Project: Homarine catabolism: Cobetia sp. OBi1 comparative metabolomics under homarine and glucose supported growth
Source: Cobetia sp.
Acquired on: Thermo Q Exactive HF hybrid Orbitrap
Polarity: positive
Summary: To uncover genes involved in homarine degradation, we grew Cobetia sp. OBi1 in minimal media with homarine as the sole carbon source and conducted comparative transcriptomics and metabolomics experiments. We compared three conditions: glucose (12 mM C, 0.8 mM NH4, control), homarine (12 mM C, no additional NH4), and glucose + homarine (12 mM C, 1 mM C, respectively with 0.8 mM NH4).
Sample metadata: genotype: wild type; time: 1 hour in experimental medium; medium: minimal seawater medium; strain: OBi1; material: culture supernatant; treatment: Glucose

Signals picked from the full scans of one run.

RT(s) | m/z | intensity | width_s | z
478 | 340.084 | 8.4e4 | 10 | -
478 | 98.097 | 7.6e4 | 120 | -
478 | 101.108 | 3.9e4 | 25 | -
478 | 123.081 | 3.6e4 | 45 | -
478 | 188.129 | 3.3e4 | 19 | -
478 | 138.103 | 2.6e4 | 53 | -
478 | 282.031 | 2.2e4 | 33 | -
478 | 155.118 | 2.1e4 | 14 | -
478 | 79.042 | 2.0e4 | 19 | -
478 | 158.097 | 1.9e4 | 11 | -
479 | 521.170 | 4.7e4 | 26 | -
479 | 71.050 | 2.3e4 | 9 | -
479 | 275.278 | 2.2e4 | 12 | -
480 | 259.148 | 8.5e4 | 53 | -
480 | 279.060 | 6.5e4 | 59 | -
480 | 105.045 | 5.6e4 | 5 | -
480 | 279.125 | 5.5e4 | 68 | -
480 | 119.090 | 3.0e4 | 21 | -
480 | 73.085 | 2.5e4 | 16 | -
480 | 202.217 | 2.4e4 | 31 | -
480 | 229.073 | 2.3e4 | 65 | -
480 | 198.124 | 2.2e4 | 15 | -
480 | 409.212 | 2.0e4 | 15 | -
480 | 198.149 | 1.8e4 | 15 | -
480 | 146.118 | 1.8e4 | 13 | -
480 | 189.124 | 1.8e4 | 10 | -
481 | 112.062 | 1.1e5 | 20 | -
481 | 124.040 | 9.9e4 | 6 | -
481 | 191.111 | 6.7e4 | 103 | -
481 | 355.935 | 3.2e4 | 47 | -
481 | 241.060 | 2.2e4 | 23 | -
481 | 180.045 | 2.0e4 | 9 | -
481 | 358.130 | 1.9e4 | 17 | -
481 | 251.223 | 1.8e4 | 11 | -
482 | 138.066 | 3.7e4 | 20 | -
482 | 160.108 | 3.0e4 | 19 | -
482 | 129.077 | 2.8e4 | 78 | -
482 | 148.040 | 2.6e4 | 9 | -
482 | 221.017 | 2.2e4 | 19 | -
482 | 126.092 | 2.0e4 | 20 | -
482 | 304.176 | 1.8e4 | 7 | -
482 | 198.186 | 1.8e4 | 8 | -
483 | 127.062 | 3.5e4 | 67 | -
483 | 246.243 | 2.7e4 | 63 | -
483 | 317.084 | 2.0e4 | 11 | -
483 | 218.103 | 1.8e4 | 18 | -
483 | 136.076 | 1.7e4 | 6 | -
484 | 472.177 | 7.7e4 | 39 | -
484 | 123.056 | 6.8e4 | 28 | -
484 | 176.103 | 4.6e4 | 10 | -
484 | 172.097 | 2.7e4 | 84 | -
484 | 323.057 | 2.2e4 | 11 | -
484 | 299.155 | 2.2e4 | 16 | -
485 | 124.040 | 1.0e5 | 19 | -
485 | 364.236 | 1.0e5 | 16 | -
485 | 105.045 | 5.8e4 | 5 | -
485 | 227.410 | 2.8e4 | 17 | -
485 | 272.143 | 2.2e4 | 26 | -
485 | 423.183 | 2.1e4 | 29 | -
485 | 388.212 | 1.9e4 | 7 | -
486 | 79.125 | 7.4e4 | 15 | -
486 | 81.135 | 4.8e4 | 10 | -
486 | 164.137 | 3.1e4 | 72 | -
486 | 131.045 | 6.5e4 | 18 | -
486 | 344.166 | 2.1e4 | 5 | -
486 | 334.311 | 2.0e4 | 13 | -
486 | 147.081 | 1.9e4 | 9 | -
487 | 192.139 | 3.1e4 | 23 | -
487 | 174.113 | 2.1e4 | 14 | -
487 | 243.207 | 2.1e4 | 11 | -
487 | 203.102 | 1.9e4 | 8 | -
487 | 342.108 | 1.9e4 | 39 | -
488 | 60.058 | 9.6e4 | 10 | -
488 | 204.114 | 3.2e4 | 15 | -
488 | 310.045 | 3.2e4 | 41 | -
488 | 213.094 | 2.8e4 | 30 | -
488 | 114.055 | 2.2e4 | 33 | -
488 | 294.207 | 2.0e4 | 23 | -
489 | 376.118 | 5.7e4 | 14 | -
489 | 272.096 | 4.6e4 | 17 | -
489 | 226.108 | 3.4e4 | 23 | -
489 | 411.990 | 3.0e4 | 75 | -
489 | 260.151 | 2.6e4 | 28 | -
489 | 151.098 | 2.0e4 | 24 | -
489 | 226.211 | 1.9e4 | 17 | -
490 | 145.061 | 1.4e5 | 11 | -
490 | 125.108 | 6.1e4 | 90 | -
490 | 117.103 | 2.3e4 | 47 | -
490 | 316.285 | 2.3e4 | 17 | -
490 | 179.064 | 2.2e4 | 17 | -
490 | 199.054 | 2.1e4 | 37 | -
490 | 167.107 | 1.9e4 | 6 | -
491 | 147.077 | 3.1e4 | 25 | -
491 | 247.166 | 2.2e4 | 10 | -
492 | 167.163 | 2.8e4 | 13 | -
492 | 153.066 | 2.0e4 | 14 | -
493 | 117.066 | 7.2e4 | 21 | -
493 | 400.974 | 4.8e4 | 14 | -
493 | 196.081 | 3.1e4 | 40 | -
493 | 407.051 | 2.2e4 | 6 | -
493 | 202.108 | 1.9e4 | 14 | -
494 | 60.058 | 9.3e4 | 5 | -
494 | 222.113 | 7.8e4 | 18 | -
494 | 142.080 | 5.2e4 | 17 | -
494 | 107.071 | 3.8e4 | 124 | -
494 | 289.176 | 2.2e4 | 22 | -
494 | 106.075 | 2.2e4 | 12 | -
494 | 187.127 | 2.0e4 | 41 | -
494 | 220.170 | 1.9e4 | 6 | -
494 | 302.306 | 1.8e4 | 17 | -
494 | 135.077 | 1.8e4 | 10 | -
495 | 102.056 | 2.1e4 | 12 | -
496 | 427.064 | 2.8e4 | 11 | -
497 | 244.264 | 2.8e4 | 58 | -
497 | 121.076 | 2.1e4 | 16 | -
497 | 105.069 | 1.9e4 | 20 | -
497 | 352.260 | 1.7e4 | 6 | -
497 | 152.057 | 7.1e4 | 19 | -
497 | 244.118 | 4.1e4 | 36 | -
497 | 211.108 | 2.1e4 | 17 | -
497 | 154.061 | 1.9e4 | 7 | -
497 | 182.048 | 1.8e4 | 5 | -
498 | 228.144 | 3.8e4 | 18 | -
498 | 191.948 | 3.5e4 | 10 | -
498 | 375.157 | 2.7e4 | 49 | -
498 | 221.017 | 2.5e4 | 13 | -
498 | 156.150 | 1.7e4 | 6 | -
499 | 60.058 | 1.1e5 | 7 | -
499 | 232.155 | 9.7e4 | 17 | -
499 | 138.028 | 9.7e4 | 17 | -
499 | 473.265 | 3.9e4 | 82 | -
499 | 189.950 | 3.1e4 | 14 | -
499 | 94.046 | 2.5e4 | 68 | -
499 | 313.177 | 2.4e4 | 14 | -
499 | 174.113 | 2.3e4 | 20 | -
499 | 211.170 | 2.2e4 | 8 | -
499 | 493.328 | 2.2e4 | 17 | -
499 | 126.103 | 2.1e4 | 15 | -
499 | 366.374 | 1.7e4 | 8 | -
500 | 156.052 | 1.1e5 | 17 | -
500 | 157.059 | 2.0e4 | 15 | -
500 | 242.123 | 1.9e4 | 13 | -
501 | 207.124 | 2.5e4 | 58 | -
501 | 124.076 | 2.4e4 | 64 | -
501 | 177.114 | 2.0e4 | 6 | -
501 | 188.128 | 1.8e4 | 7 | -
502 | 393.153 | 6.9e4 | 16 | -
502 | 213.107 | 5.8e4 | 16 | -
502 | 309.101 | 5.4e4 | 11 | -
502 | 263.161 | 3.1e4 | 13 | -
502 | 272.259 | 2.3e4 | 17 | -
503 | 115.051 | 5.6e4 | 18 | -
503 | 218.063 | 4.3e4 | 11 | -
503 | 185.076 | 3.2e4 | 17 | -
503 | 154.087 | 2.6e4 | 9 | -
503 | 398.041 | 2.3e4 | 29 | -
504 | 133.061 | 7.8e4 | 13 | -
504 | 216.107 | 4.5e4 | 17 | -
504 | 206.103 | 3.3e4 | 19 | -
504 | 400.888 | 2.2e4 | 22 | -
504 | 73.085 | 2.1e4 | 8 | -
504 | 388.212 | 1.9e4 | 12 | -
504 | 494.159 | 1.8e4 | 8 | -
504 | 263.092 | 1.8e4 | 11 | -
505 | 258.118 | 1.4e5 | 18 | -
505 | 415.135 | 7.0e4 | 12 | -
505 | 331.083 | 6.0e4 | 12 | -
505 | 156.038 | 3.4e4 | 19 | -
505 | 144.081 | 1.8e4 | 10 | -
506 | 60.058 | 1.1e5 | 19 | -
507 | 124.040 | 8.3e4 | 6 | -
507 | 178.040 | 3.1e4 | 15 | -
507 | 117.114 | 3.0e4 | 4 | -
507 | 120.066 | 2.4e4 | 30 | -
507 | 153.091 | 2.1e4 | 27 | -
507 | 208.935 | 2.0e4 | 11 | -
507 | 148.040 | 1.9e4 | 9 | -
507 | 198.113 | 1.8e4 | 5 | -
507 | 193.134 | 1.7e4 | 17 | -
508 | 200.969 | 2.3e4 | 28 | -
508 | 276.128 | 3.2e4 | 19 | -
508 | 273.127 | 2.5e4 | 38 | -
508 | 215.176 | 2.4e4 | 22 | -
508 | 278.903 | 1.8e4 | 8 | -
508 | 130.061 | 1.8e4 | 21 | -
509 | 236.150 | 5.3e4 | 16 | -
509 | 121.032 | 4.3e4 | 13 | -
509 | 153.066 | 2.3e4 | 5 | -
509 | 313.176 | 1.9e4 | 28 | -
509 | 180.102 | 1.9e4 | 11 | -
509 | 256.105 | 1.8e4 | 9 | -
509 | 340.349 | 1.8e4 | 46 | -
510 | 136.076 | 3.2e4 | 28 | -
510 | 227.410 | 2.6e4 | 14 | -
510 | 87.064 | 2.0e4 | 11 | -
510 | 106.075 | 1.9e4 | 52 | -
511 | 182.082 | 7.3e4 | 16 | -
511 | 148.097 | 7.1e4 | 36 | -
511 | 105.045 | 6.7e4 | 29 | -
511 | 361.184 | 3.1e4 | 28 | -
